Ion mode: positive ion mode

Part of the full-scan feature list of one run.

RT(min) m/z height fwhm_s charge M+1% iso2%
3.91 565.148 4.9e3 4 1 40 11
3.92 587.138 1.4e2 3 - - -
3.92 233.089 8.3e1 3 - - -
3.94 611.155 5.4e3 3 - - -
3.94 643.151 9.3e1 3 - - -
3.94 1274.240 6.9e1 3 1 88 -
3.95 612.166 2.1e3 3 1 30 8
3.95 449.109 1.8e2 3 - - -
3.95 664.072 1.7e2 3 - - -
3.95 633.144 1.5e2 3 - - -
3.95 665.084 1.3e2 3 - - -
3.95 643.143 1.0e2 4 - - -
3.95 609.145 5.6e1 4 - - -
3.96 610.148 1.1e2 5 - - -
3.96 515.144 7.2e1 5 - - -
3.99 727.210 1.4e2 4 1 35 -
4.02 595.166 2.0e2 3 - - -
4.02 596.178 6.8e1 2 - - -
4.04 337.056 9.6e1 5 1 22 -
4.04 652.812 7.7e1 3 2 83 -
4.07 245.188 1.4e2 3 - - -
4.08 1693.465 2.5e2 3 - - -
4.08 587.137 2.4e2 4 1 34 -
4.08 1182.213 2.0e2 3 1 97 -
4.08 592.109 1.0e2 3 1 43 -
4.08 618.066 9.8e1 4 - - -
4.08 619.073 8.1e1 4 1 31 -
4.08 664.073 7.8e1 4 - - -
4.08 566.156 4.5e3 3 1 33 7
4.08 1129.306 3.1e2 3 1 55 -
4.08 1151.286 1.5e2 3 - - -
4.08 548.151 1.4e2 3 - - -
4.08 1695.465 1.1e2 3 1 59 -
4.08 568.307 7.4e1 3 - - -
4.08 665.080 7.1e1 3 1 31 47
4.08 1746.358 6.9e1 3 1 148 -
4.08 591.606 6.0e1 3 - - -
4.10 956.128 1.2e2 4 1 86 -
4.10 727.212 6.8e1 4 - - -
4.12 730.047 1.8e2 3 1 55 -
4.12 341.080 1.5e2 4 - - -
4.12 437.990 1.2e2 3 1 21 -
4.12 434.019 8.4e1 3 - - -
4.12 1069.122 7.6e1 2 - - -
4.12 470.252 5.4e1 3 - - -
4.13 611.164 1.4e2 5 - - -
4.14 449.104 1.4e3 3 1 26 -
4.18 587.140 1.9e2 5 - - -
4.18 618.071 8.0e1 5 - - -
4.18 592.109 6.2e1 3 - - -
4.19 565.147 5.0e3 5 1 39 12
4.19 547.146 2.3e2 3 1 29 -
4.19 1183.226 7.0e1 3 - - -
4.19 303.144 6.3e1 3 - - -
4.19 664.081 6.2e1 3 - - -
4.19 1182.223 5.9e1 3 - - -
4.24 595.165 1.7e3 3 1 30 -
4.25 128.954 6.4e1 46 - - -
4.27 236.180 4.1e2 3 - - -
4.28 237.193 6.7e1 3 - - -
4.30 617.149 2.1e2 4 - - -
4.30 648.079 1.9e2 4 - - -
4.30 649.081 1.5e2 4 1 37 -
4.30 651.088 5.8e1 3 - - -
4.30 1211.314 5.7e1 3 1 66 -
4.31 596.169 2.3e3 3 1 30 9
4.31 1242.233 1.1e2 3 1 107 47
4.31 434.117 5.4e1 4 - - -
4.36 480.221 5.8e2 3 1 28 -
4.41 779.180 1.0e2 4 1 46 -
4.41 179.072 6.7e1 3 - - -
4.41 566.159 5.8e1 3 - - -
4.41 757.199 4.1e3 3 1 37 11
4.41 811.121 7.1e1 2 - - -
4.43 841.127 6.1e1 4 - - -
4.44 787.211 3.8e3 3 1 38 13
4.44 626.180 2.3e3 3 1 32 9
4.44 482.236 3.9e2 4 1 28 10
4.44 647.163 1.7e2 4 1 32 -
4.44 678.090 1.6e2 3 - - -
4.44 679.092 1.2e2 4 - - -
4.44 1302.252 6.2e1 3 - - -
4.45 463.123 1.1e2 4 1 31 -
4.47 535.144 4.8e2 3 1 29 -
4.48 480.223 5.0e2 3 1 30 -
4.52 482.238 2.6e2 2 1 29 -
4.54 801.218 5.7e1 4 - - -
4.55 683.145 7.1e2 3 1 37 12
4.55 653.132 1.0e2 3 - - -
4.57 279.174 6.6e1 2 - - -
4.58 433.114 2.9e2 3 1 23 -
4.61 787.209 6.1e1 4 1 59 23
4.63 347.170 1.2e2 4 1 21 -
4.67 503.190 5.9e2 3 1 30 6
4.67 341.138 1.4e2 3 1 28 -
4.67 358.143 9.6e1 4 - - -
4.68 339.071 2.7e2 3 - - -
4.68 311.128 1.8e2 3 - - -
4.68 520.194 1.4e2 4 - - -
4.68 543.181 1.4e2 3 1 41 -
4.68 538.229 8.1e1 4 - - -
4.68 669.175 6.3e1 2 - - -
4.68 757.201 2.4e2 3 - - -
4.68 593.152 1.3e2 3 1 30 -
4.68 595.165 8.8e1 12 - - -
4.69 787.212 8.2e1 5 1 47 -
4.71 331.156 1.2e2 3 - - -
4.72 147.045 2.1e2 3 1 13 -
4.72 165.055 5.9e1 3 - - -
4.74 463.124 2.9e2 3 1 24 -
4.80 321.063 1.1e2 3 - - -
4.85 855.144 7.5e1 3 - - -
4.86 801.220 7.9e3 3 1 38 13
4.86 823.206 1.6e2 3 - - -
4.87 147.045 1.0e2 3 - - -
4.87 805.226 9.5e1 3 - - -
4.87 854.135 7.8e1 4 - - -
4.88 741.203 3.4e3 3 1 36 10
4.88 763.192 6.0e1 5 - - -
4.88 800.202 5.5e1 4 - - -
4.89 493.133 6.1e2 4 - - -
4.89 331.080 5.9e2 4 - - -
4.89 177.057 8.2e1 5 - - -
4.89 763.185 6.3e1 4 - - -
4.90 771.207 9.0e3 3 1 37 12
4.90 332.088 1.3e2 3 - - -
4.90 825.138 1.2e2 5 1 37 32
4.90 773.010 5.4e1 4 - - -
4.90 793.195 1.7e2 4 1 66 -
4.93 655.188 3.8e2 3 1 38 10
4.93 347.075 1.0e2 3 - - -
4.98 577.153 6.8e1 12 - - -
4.99 182.192 8.1e1 3 - - -
5.01 595.170 7.2e1 16 - - -
5.01 671.188 5.7e1 5 1 45 -
5.06 639.192 1.2e3 3 1 31 -
5.08 609.185 9.5e1 3 - - -
5.12 577.154 6.3e2 3 1 25 7
5.12 578.158 2.1e2 5 1 22 -
5.13 625.176 2.8e2 4 1 39 9
5.15 741.203 3.4e2 2 1 40 16
5.16 569.189 6.3e1 4 1 27 -
5.16 317.031 6.3e1 4 - - -
5.17 801.225 1.5e2 3 1 34 -
5.18 771.215 3.6e2 4 1 41 11
5.19 158.963 1.3e2 89 - - -
5.27 353.088 2.7e2 3 1 19 -
5.28 859.192 5.6e2 3 1 45 15
5.31 331.086 1.0e2 4 - - -
5.32 493.124 3.9e3 4 - - -
5.32 985.259 8.3e2 3 1 50 18
5.32 495.139 4.2e2 3 1 22 -
5.32 1038.173 1.3e2 4 - - -
5.32 492.128 1.0e2 5 - - -
5.32 331.082 9.8e1 5 - - -
5.32 588.083 8.9e1 4 1 36 37
5.33 829.182 1.2e2 5 1 43 16
5.34 463.124 2.6e2 4 1 24 -
5.35 214.183 8.8e1 4 - - -
5.36 393.186 6.4e1 5 - - -
5.50 659.199 7.8e1 4 1 40 -
5.52 831.238 2.4e2 4 1 44 -
5.52 744.216 8.1e1 4 - - -
5.54 493.134 4.5e2 4 1 30 8
5.54 745.202 1.1e2 4 1 48 -
5.55 689.208 4.9e2 4 1 34 14
5.66 659.197 1.4e2 4 1 33 -
5.66 468.236 5.8e1 4 - - -
5.67 719.223 7.9e1 4 1 38 -
5.68 802.234 1.5e2 3 1 39 -
5.73 689.208 5.5e2 4 1 40 9
5.76 771.211 7.3e1 3 - - -
5.79 213.150 6.3e1 4 - - -
5.81 411.039 3.0e2 4 1 23 10
5.83 579.135 8.4e1 4 - - -
5.89 113.965 8.4e1 162 - - -
6.05 128.953 6.7e1 126 - - -
6.16 689.211 6.4e1 7 1 35 -
6.16 158.965 1.3e2 5 1 9 -
6.21 158.963 1.4e2 43 - - -
6.32 430.126 5.9e1 6 - - -
6.33 430.133 7.1e1 5 - - -
6.33 399.200 5.9e1 4 - - -
6.84 128.953 6.8e1 61 - - -
6.84 186.960 6.0e1 34 - - -
7.09 130.968 8.3e1 315 - - -
7.11 331.081 4.3e2 5 1 24 -
7.14 527.157 1.9e2 6 1 34 11
7.16 383.153 9.6e1 5 - - -
7.16 385.151 6.7e1 3 - - -
7.17 364.135 1.9e2 6 1 29 -
7.18 275.199 6.3e2 6 1 23 -
7.18 710.373 3.3e2 6 - - -
7.18 713.374 9.5e1 5 1 50 45
7.18 266.063 8.2e1 6 - - -
7.18 679.442 7.0e1 4 1 32 -
7.19 351.214 6.4e2 5 1 25 -
7.19 710.367 3.8e2 3 1 67 26
7.19 293.211 3.8e2 5 - - -
7.19 195.139 1.7e2 5 - - -
